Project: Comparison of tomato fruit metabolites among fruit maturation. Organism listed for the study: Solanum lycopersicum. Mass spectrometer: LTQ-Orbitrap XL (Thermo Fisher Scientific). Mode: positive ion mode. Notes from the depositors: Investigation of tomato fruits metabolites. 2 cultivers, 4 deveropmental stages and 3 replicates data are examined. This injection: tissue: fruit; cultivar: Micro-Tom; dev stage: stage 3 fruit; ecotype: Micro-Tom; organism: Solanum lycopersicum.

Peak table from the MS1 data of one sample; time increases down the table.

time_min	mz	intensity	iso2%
4.24	280.049	7.1e4	-
4.24	187.097	6.5e4	-
4.28	198.850	3.8e4	-
4.37	155.003	5.7e4	-
4.37	242.085	3.5e4	-
4.41	391.284	1.5e5	-
4.41	113.133	5.4e4	-
4.41	346.222	4.7e4	-
4.41	232.154	4.3e4	-
4.41	235.185	3.6e4	-
4.41	184.986	3.5e4	-
4.44	201.008	1.9e5	-
4.47	436.342	5.0e4	-
4.47	196.091	3.6e4	-
4.50	167.013	7.5e4	-
4.50	244.238	4.3e4	-
4.60	309.144	4.0e4	-
4.63	155.107	6.0e4	-
4.63	141.091	5.9e4	-
4.66	368.155	3.5e4	-
4.70	266.069	4.3e4	-
4.79	195.088	3.0e5	-
4.79	182.985	1.3e5	-
4.86	318.155	1.2e5	-
4.89	239.139	1.2e5	-
4.89	480.171	7.6e4	-
5.02	248.149	2.4e5	-
5.02	198.097	1.6e5	-
5.05	452.176	1.5e5	-
5.05	187.181	3.8e4	-
5.05	191.091	3.6e4	-
5.09	370.171	9.2e4	-
5.15	262.129	1.0e5	-
5.15	427.378	4.0e4	-
5.18	469.145	1.4e5	-
5.18	135.102	7.0e4	-
5.25	160.133	3.8e4	-
5.28	332.207	3.6e4	-
5.31	248.186	3.6e4	-
5.34	421.134	4.9e4	-
5.38	198.097	1.8e5	-
5.38	202.144	3.6e4	-
5.41	195.088	3.0e5	-
5.48	197.117	3.6e4	-
5.51	360.132	1.0e5	-
5.54	332.134	1.9e5	-
5.54	236.059	5.6e4	-
5.57	158.081	7.1e4	-
5.60	204.087	3.2e5	-
5.63	312.130	1.1e5	-
5.63	186.076	7.1e4	-
5.66	195.088	3.0e5	-
5.66	198.097	1.6e5	-
5.66	198.852	3.5e4	-
5.69	133.086	1.3e5	-
5.69	115.075	7.2e4	-
5.72	295.139	1.1e5	-
5.85	384.115	6.9e4	-
5.88	420.153	3.5e4	-
5.91	247.118	3.9e4	-
5.94	370.171	1.9e5	-
5.94	288.180	4.4e4	-
5.97	466.192	7.3e4	-
5.97	318.191	5.8e4	-
5.97	165.167	5.2e4	-
5.97	156.654	5.1e4	-
5.97	329.327	3.6e4	-
6.00	188.071	3.4e5	-
6.15	607.265	1.8e5	-
6.22	608.268	5.7e4	-
6.22	641.270	5.3e4	-
6.22	463.106	4.4e4	-
6.22	198.853	3.8e4	-
6.25	146.060	1.7e5	-
6.25	206.094	8.4e4	-
6.25	305.022	6.5e4	-
6.25	237.087	5.3e4	-
6.25	513.208	5.0e4	-
6.25	289.050	4.8e4	-
6.27	250.131	6.3e4	-
6.27	132.081	3.9e4	-
6.27	188.076	3.8e4	-
6.29	205.100	2.4e5	-
6.29	188.074	1.1e5	-
6.29	159.092	6.4e4	-
6.29	144.081	4.5e4	-
6.29	188.065	4.0e4	-
6.32	205.093	1.1e5	-
6.34	205.105	6.4e4	-
6.34	304.014	4.4e4	-
6.34	198.853	3.5e4	-
6.36	185.165	6.0e4	-
6.36	198.856	3.6e4	-
6.41	195.088	2.7e5	-
6.41	204.159	6.7e4	-
6.46	416.213	7.7e4	-
6.49	614.229	3.7e4	-
6.54	165.167	2.8e5	-
6.57	207.149	3.0e5	-
6.60	267.170	1.0e5	-
6.60	346.132	4.9e4	-
6.63	218.102	4.6e4	-
6.66	148.141	1.6e5	-
6.66	394.164	7.1e4	-
6.66	148.643	3.7e4	-
6.71	363.092	6.6e4	-
6.74	326.145	1.7e5	-
6.74	286.122	4.5e4	-
6.77	188.165	4.7e4	-
6.80	263.113	3.7e4	-
6.83	240.171	3.4e5	-
6.87	247.118	4.2e4	-
6.87	445.211	3.6e4	-
6.90	472.138	4.1e4	-
6.96	506.187	1.0e5	-
6.96	277.093	5.2e4	-
6.96	246.170	4.1e4	-
7.00	248.186	1.3e5	-
7.03	225.112	1.1e5	-
7.03	334.186	4.0e4	-
7.06	450.233	4.2e4	-
7.06	517.155	3.9e4	-
7.06	356.155	3.7e4	-
7.06	403.571	3.6e4	-
7.12	207.102	1.5e5	-
7.12	405.175	1.3e5	-
7.12	225.112	1.2e5	-
7.12	243.123	8.7e4	-
7.12	136.062	4.3e4	-
7.21	565.276	4.0e4	-
7.24	265.155	6.7e4	-
7.26	318.155	9.9e4	-
7.26	235.185	4.2e4	-
7.31	467.275	3.8e4	-
7.34	162.111	2.3e5	-
7.34	370.171	7.3e4	-
7.41	340.160	1.2e5	-
7.43	325.092	7.2e4	-
7.53	325.113	5.4e4	-
7.56	584.219	2.5e5	-
7.58	466.192	9.8e4	-
7.61	198.097	1.7e5	-
7.61	488.170	7.1e4	-
7.61	292.212	6.3e4	-
7.65	301.092	6.9e4	-
7.68	195.088	2.9e5	-
7.71	139.039	1.1e5	-
7.71	318.118	1.1e5	-
7.77	346.132	1.3e5	-
7.81	348.165	6.3e4	-
7.84	181.050	6.6e4	-
7.84	343.102	5.9e4	-
7.87	145.050	2.3e5	-
7.87	360.129	4.1e4	-
7.90	469.145	1.2e5	-
7.90	247.118	1.1e5	-
7.90	251.139	4.7e4	-
7.90	229.107	4.0e4	-
7.94	230.175	6.5e4	-
7.94	338.145	4.4e4	-
7.94	419.155	3.8e4	-
8.03	517.155	3.2e5	-
8.03	217.155	2.9e5	-
8.03	145.050	2.2e5	-
8.03	396.186	5.5e4	-
8.03	234.134	4.0e4	-
8.07	344.134	1.5e5	-
8.07	211.096	8.2e4	-
8.07	424.091	7.7e4	-
8.07	324.155	4.1e4	-
8.10	390.176	2.9e5	-
8.10	406.171	1.0e5	-
8.10	165.055	5.6e4	-
8.13	392.155	5.9e4	-
8.13	295.129	5.5e4	-
8.16	327.306	3.7e4	-
8.19	405.175	1.2e5	-
8.22	282.155	1.9e5	-
8.22	235.144	1.6e5	-
8.22	265.128	5.9e4	-
8.22	444.236	5.8e4	-
8.22	312.165	3.8e4	-
8.25	292.212	1.0e5	-
8.25	427.055	3.5e4	-
8.28	428.213	1.9e5	-
8.28	231.123	3.7e4	-
8.31	314.280	1.1e5	-
8.31	447.245	3.8e4	-
8.37	384.150	6.8e4	-
8.37	420.259	3.5e4	-
8.41	177.167	6.8e4	-
8.41	353.327	3.5e4	-
8.50	351.312	1.6e5	-
8.53	531.318	3.4e5	-
8.53	176.160	2.5e5	-
8.53	386.202	2.1e5	-
8.53	167.646	1.5e5	-
8.53	203.223	5.4e4	-
8.53	366.212	3.7e4	-
8.56	198.857	3.8e4	-
8.59	503.146	1.5e5	-
8.59	469.132	4.7e4	-
8.62	198.097	1.6e5	-
8.62	343.102	1.1e5	-
8.62	312.165	6.1e4	-
8.62	370.171	5.9e4	-
8.62	245.138	5.2e4	-
8.66	325.092	1.3e5	-
8.66	285.097	8.7e4	-
8.66	295.139	4.1e4	-
8.66	163.039	4.0e4	-
8.69	466.155	1.5e5	-
8.69	325.113	1.3e5	-
8.69	153.127	3.9e4	-
8.69	295.102	3.8e4	-
8.71	227.091	4.7e4	-
8.71	198.854	3.8e4	-
8.78	405.175	2.5e5	29
8.78	225.112	2.0e5	-
8.78	207.102	1.5e5	-
8.78	387.165	1.3e5	-
8.78	271.118	9.0e4	-
8.78	450.233	4.9e4	-
8.81	422.202	1.6e5	-
8.87	342.176	3.1e5	-
8.87	325.149	1.5e5	-
8.87	532.250	1.2e5	-
8.87	163.097	7.6e4	-
8.93	326.181	1.7e5	-
8.93	314.280	6.0e4	-
8.93	147.102	5.6e4	-
8.93	475.192	4.5e4	-
8.93	309.154	4.2e4	-
8.96	460.265	4.1e4	-
8.96	467.189	3.9e4	-
9.00	247.133	6.8e4	-
9.00	490.265	5.1e4	-
9.00	906.433	4.4e4	-
9.00	362.217	4.2e4	-
9.03	499.202	9.7e4	-
9.03	360.165	9.6e4	-
9.03	274.201	7.2e4	-
9.03	247.118	6.4e4	-
9.03	499.126	5.2e4	-
9.03	516.229	5.1e4	-
9.03	498.118	3.9e4	-
9.06	163.075	1.1e5	-
9.09	446.112	1.4e5	-
9.14	145.050	2.8e5	-
9.14	424.218	1.0e5	-
9.14	198.854	4.0e4	-
9.17	147.044	1.4e5	-
9.17	353.144	8.6e4	-
9.17	159.102	4.3e4	-
9.17	344.122	4.1e4	-
9.17	371.072	3.8e4	-
9.19	210.160	2.0e5	-
9.19	349.089	7.3e4	-
9.19	327.326	3.5e4	-
9.22	1123.678	3.6e4	-
9.24	165.055	2.4e5	-
9.24	147.044	1.6e5	-
9.24	298.212	1.1e5	-
9.24	309.097	7.4e4	-
9.24	381.026	5.8e4	-
9.24	670.234	4.4e4	-
9.24	182.081	4.4e4	-
9.24	180.102	3.8e4	-
9.24	585.292	3.6e4	-
9.26	619.250	8.5e4	-
9.26	380.019	5.5e4	-
9.26	506.187	5.2e4	-
9.26	397.071	4.0e4	-
9.29	360.129	5.8e4	-
9.31	806.271	1.3e5	8
9.31	755.287	5.3e4	-
9.33	493.155	1.4e5	-
9.36	362.181	1.3e5	-
9.36	463.145	3.7e4	-
9.38	183.102	6.9e4	-
9.38	301.092	5.2e4	-
9.38	517.064	4.8e4	-
9.38	251.049	3.8e4	-
9.38	312.264	3.7e4	-
9.41	942.309	9.8e4	-
9.41	485.126	6.0e4	-
9.41	487.103	4.9e4	-
9.41	516.056	3.7e4	-
9.44	420.186	4.0e4	-
9.47	448.194	1.5e5	-
9.47	398.202	6.3e4	-
9.47	382.207	5.3e4	-
9.47	346.150	3.5e4	-
9.50	444.208	9.7e4	-
9.50	276.181	7.3e4	-
9.53	352.160	1.9e5	-
9.53	438.233	9.4e4	-
9.56	204.087	1.4e5	-
9.56	792.292	1.3e5	-
9.56	362.145	8.1e4	-
9.56	293.161	6.9e4	-
9.56	442.101	6.8e4	-
9.56	385.092	5.8e4	-
9.56	173.081	4.7e4	-
9.56	254.102	4.6e4	-
9.56	355.102	3.8e4	-
9.59	198.097	2.9e5	-
9.59	153.127	1.4e5	-
9.59	534.182	6.3e4	-
9.59	248.113	6.1e4	-
9.59	280.995	5.1e4	-
9.59	161.044	4.1e4	-
9.59	279.988	4.0e4	-
9.62	325.092	1.8e5	-
9.62	351.201	8.7e4	-
9.62	163.039	7.8e4	-
9.62	171.138	7.1e4	-
9.62	333.191	5.7e4	-
9.65	413.141	2.3e5	-
9.65	281.099	4.3e4	-
9.68	343.102	1.8e5	-
9.68	172.175	1.1e5	-
9.68	360.129	8.1e4	-
9.68	343.343	7.6e4	-
9.71	285.097	1.3e5	-
9.71	181.050	1.2e5	-
9.71	163.662	7.2e4	-
9.71	147.031	4.3e4	-
9.71	274.165	3.7e4	-
9.74	302.123	1.6e5	-
9.74	390.176	1.4e5	-
9.74	568.260	8.6e4	-
9.74	379.136	4.6e4	-
9.74	265.160	3.6e4	-
9.77	475.192	7.5e4	-
9.80	130.050	3.2e5	-
9.80	180.087	3.0e5	-
9.80	198.097	2.7e5	-
9.80	163.060	2.5e5	-
9.80	177.055	1.9e5	-
9.80	204.087	1.3e5	-
9.80	166.086	7.0e4	-
9.80	238.071	6.4e4	-
9.80	237.087	5.6e4	-
9.80	223.118	5.4e4	-
9.80	193.050	5.2e4	-
9.80	385.092	4.7e4	-
9.80	414.045	4.5e4	-
9.80	433.170	4.5e4	-
9.80	251.034	3.8e4	-
9.83	532.250	2.2e5	-
9.83	392.191	8.3e4	-
9.83	325.113	6.1e4	-
9.83	251.149	6.0e4	-
9.83	161.044	4.6e4	-
9.83	450.197	4.4e4	-
9.86	323.160	3.7e4	-
9.92	374.144	2.9e5	-
9.92	195.065	1.8e5	-
9.92	420.186	4.8e4	-
9.92	230.139	4.4e4	-
9.92	380.192	3.5e4	-
9.95	319.151	2.6e5	-
9.95	197.081	7.6e4	-
9.95	359.134	3.9e4	-
9.98	600.286	3.7e4	-
10.01	368.156	3.6e4	-
10.04	307.092	3.8e4	-
10.08	165.055	3.2e5	-
10.08	327.107	2.8e5	-
10.08	398.202	2.4e5	-
10.08	191.070	1.2e5	-
10.08	147.044	4.1e4	-
10.11	344.134	2.0e5	-
10.11	388.160	1.5e5	-
10.11	212.092	1.1e5	-
10.11	478.228	8.4e4	-
10.11	385.092	4.8e4	-
10.11	258.170	4.7e4	-
10.11	130.526	4.2e4	-
10.11	414.045	3.8e4	-
10.14	194.081	3.0e5	-
10.14	198.097	2.3e5	-
10.14	230.102	2.1e5	-
10.14	204.087	1.3e5	-
10.14	166.086	7.5e4	-
10.14	254.102	5.0e4	-
10.14	161.044	4.7e4	-
10.14	248.113	4.6e4	-
10.17	366.177	1.1e5	-
10.17	502.239	9.3e4	-
10.17	244.118	9.1e4	-
10.17	556.239	5.1e4	-
10.17	179.070	5.0e4	-
10.17	566.281	4.7e4	-
10.20	195.088	2.6e5	-
10.20	193.086	1.0e5	-
10.23	390.176	1.4e5	-
10.23	153.127	9.6e4	-
10.23	351.201	6.2e4	-
